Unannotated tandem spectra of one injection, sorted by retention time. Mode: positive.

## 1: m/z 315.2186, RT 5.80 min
162.098:0.36;201.150:0.37;
224.120:0.33;251.200:0.36;
258.283:0.34;273.182:0.35;
280.987:0.33;281.081:0.37;
293.170:0.34;313.212:1.00

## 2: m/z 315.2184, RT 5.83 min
181.161:0.93;197.016:0.80;
221.121:0.80;239.101:0.95;
257.842:0.73;273.087:1.00;
298.276:0.75;299.918:0.88;
313.288:0.73;313.327:0.77

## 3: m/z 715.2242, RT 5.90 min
271.094:0.39;535.227:1.00;
549.240:0.40;569.184:0.60;
570.184:0.65;602.218:0.51;
614.216:0.47;617.754:0.39;
637.422:0.46;641.199:0.61

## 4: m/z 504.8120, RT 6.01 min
287.230:0.78;291.088:0.78;
291.238:0.98;342.190:0.76;
360.906:0.86;391.869:0.81;
434.256:0.80;464.235:0.83;
496.309:0.85;502.804:1.00

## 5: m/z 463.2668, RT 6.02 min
198.208:0.57;291.224:0.61;
298.173:0.48;326.907:0.47;
389.217:0.86;419.251:0.60;
419.748:0.56;440.162:0.49;
452.273:0.54;460.279:1.00

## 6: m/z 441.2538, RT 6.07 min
150.987:0.76;168.105:0.58;
200.008:0.60;221.142:0.65;
348.857:0.63;371.162:1.00;
372.907:0.58;378.859:0.65;
438.754:0.60;438.788:0.82

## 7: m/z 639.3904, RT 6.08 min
301.139:0.61;463.280:0.58;
472.199:0.70;494.202:0.59;
523.232:0.68;549.211:1.00;
568.210:0.63;577.187:0.77;
593.877:0.58;623.246:0.63

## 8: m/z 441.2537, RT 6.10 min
199.125:0.67;221.139:0.65;
277.098:0.70;288.980:0.67;
311.168:0.64;353.916:0.66;
354.189:0.65;367.698:1.00;
368.190:0.64;439.260:0.66

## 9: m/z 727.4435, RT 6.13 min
210.875:0.78;229.102:0.71;
235.129:0.63;287.142:0.65;
353.174:0.90;371.274:0.70;
568.273:0.65;631.887:0.70;
661.446:0.78;697.208:1.00

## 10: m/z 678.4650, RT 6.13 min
177.125:0.86;193.086:0.57;
316.997:0.56;326.072:0.61;
341.881:0.60;597.314:0.62;
617.418:0.57;638.739:0.74;
661.475:1.00;671.300:0.57

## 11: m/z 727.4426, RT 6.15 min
133.097:0.40;135.005:0.43;
316.084:0.41;357.918:0.43;
375.223:0.41;419.173:0.47;
638.835:0.39;695.092:0.44;
723.499:0.78;724.532:1.00

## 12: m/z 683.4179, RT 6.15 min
158.952:0.57;261.141:0.55;
271.150:0.80;273.126:0.52;
374.283:0.66;414.874:0.62;
510.729:0.62;597.323:1.00;
620.825:0.55;679.479:0.78

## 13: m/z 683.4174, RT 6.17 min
226.950:0.33;392.874:0.32;
393.241:0.41;450.784:0.31;
598.322:0.42;599.342:0.37;
641.781:0.30;662.453:0.34;
679.474:1.00;680.477:0.53

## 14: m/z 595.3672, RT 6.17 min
139.092:0.98;188.061:0.81;
226.956:0.79;228.136:0.74;
232.088:0.71;319.223:1.00;
432.343:0.73;441.863:0.87;
509.267:0.95;538.326:0.79

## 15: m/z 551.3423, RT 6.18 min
156.094:0.72;199.097:0.76;
201.076:0.78;227.124:0.69;
249.207:0.72;277.174:0.72;
465.191:0.73;491.339:1.00;
492.221:0.87;519.029:0.82

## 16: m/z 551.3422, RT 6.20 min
130.018:0.59;134.094:0.49;
149.134:0.49;331.174:0.47;
452.189:0.55;453.230:0.58;
465.257:0.59;465.309:0.60;
525.239:1.00;548.640:0.56

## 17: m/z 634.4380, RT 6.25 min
121.066:0.14;176.108:0.13;
177.110:0.24;209.119:0.18;
226.957:0.28;247.207:0.27;
335.265:0.19;617.429:1.00;
618.429:0.33;619.437:0.26

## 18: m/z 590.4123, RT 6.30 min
147.083:0.13;165.093:0.21;
177.113:0.18;221.143:0.13;
247.208:0.22;265.165:0.17;
291.233:0.23;447.261:0.24;
573.398:1.00;574.401:0.27

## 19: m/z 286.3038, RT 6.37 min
120.105:0.53;158.924:0.50;
160.131:0.50;245.068:0.55;
268.887:0.51;284.160:0.78;
284.290:0.40;284.332:1.00

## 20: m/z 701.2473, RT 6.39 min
486.209:0.36;514.240:0.32;
530.231:0.47;554.200:0.44;
591.193:0.40;609.218:1.00;
628.229:0.70;629.237:0.57;
683.262:0.87;684.259:0.42

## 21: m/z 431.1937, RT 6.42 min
107.966:0.29;149.024:0.29;
158.970:0.29;205.119:0.59;
226.952:1.00;250.126:0.42;
353.269:0.29;366.315:0.28;
372.350:0.35;429.316:0.51

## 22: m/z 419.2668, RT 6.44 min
149.027:0.74;229.069:0.99;
302.052:0.91;311.157:0.76;
319.242:0.76;346.197:0.77;
347.665:0.97;362.004:0.94;
396.711:0.91;417.153:1.00

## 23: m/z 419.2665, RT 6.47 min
111.044:0.72;127.146:1.00;
133.965:0.62;234.935:0.85;
313.169:0.61;318.275:0.71;
347.662:0.65;395.867:0.60;
417.190:0.68;417.258:0.66

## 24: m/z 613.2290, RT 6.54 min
394.965:0.27;461.227:0.27;
473.225:0.32;519.238:0.35;
531.237:0.27;532.239:0.52;
533.249:0.26;534.267:0.33;
611.229:1.00;611.351:0.38

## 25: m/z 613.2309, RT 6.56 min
419.218:0.17;434.248:0.31;
506.228:0.21;519.240:0.17;
532.261:0.17;533.254:0.41;
534.263:1.00;535.262:0.28;
585.248:0.18;611.230:0.62

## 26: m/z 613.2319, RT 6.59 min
419.225:0.27;434.248:0.41;
506.220:0.31;506.264:0.25;
519.237:0.35;533.255:0.35;
534.262:1.00;535.263:0.48;
585.251:0.37;611.233:0.30

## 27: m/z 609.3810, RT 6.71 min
226.944:0.61;289.221:0.66;
337.214:0.59;337.309:0.64;
439.011:0.74;532.451:0.61;
583.448:0.59;605.433:0.59;
606.421:0.63;607.344:1.00

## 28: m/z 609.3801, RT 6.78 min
129.987:0.78;214.140:0.97;
262.917:0.86;267.077:0.79;
317.204:0.71;319.054:1.00;
477.851:0.76;507.076:0.72;
574.283:0.76;605.449:0.83

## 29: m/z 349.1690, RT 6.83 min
111.119:0.30;128.950:0.29;
200.175:0.26;242.161:0.25;
262.095:0.28;262.923:0.25;
282.883:0.34;305.212:0.27;
309.202:1.00;310.219:0.25

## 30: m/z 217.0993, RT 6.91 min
98.880:0.50;143.092:0.54;
155.089:0.47;157.018:0.65;
175.994:0.44;176.953:0.48;
200.927:0.54;203.097:0.49;
215.089:1.00;215.126:0.67

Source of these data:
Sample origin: Cyanobacteria
MS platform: maXis
Preparation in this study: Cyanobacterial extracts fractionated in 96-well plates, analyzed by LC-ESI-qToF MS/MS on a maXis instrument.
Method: LC-ESI-qToF MS/MS, maXis
Title: Cyanobacteria
Repository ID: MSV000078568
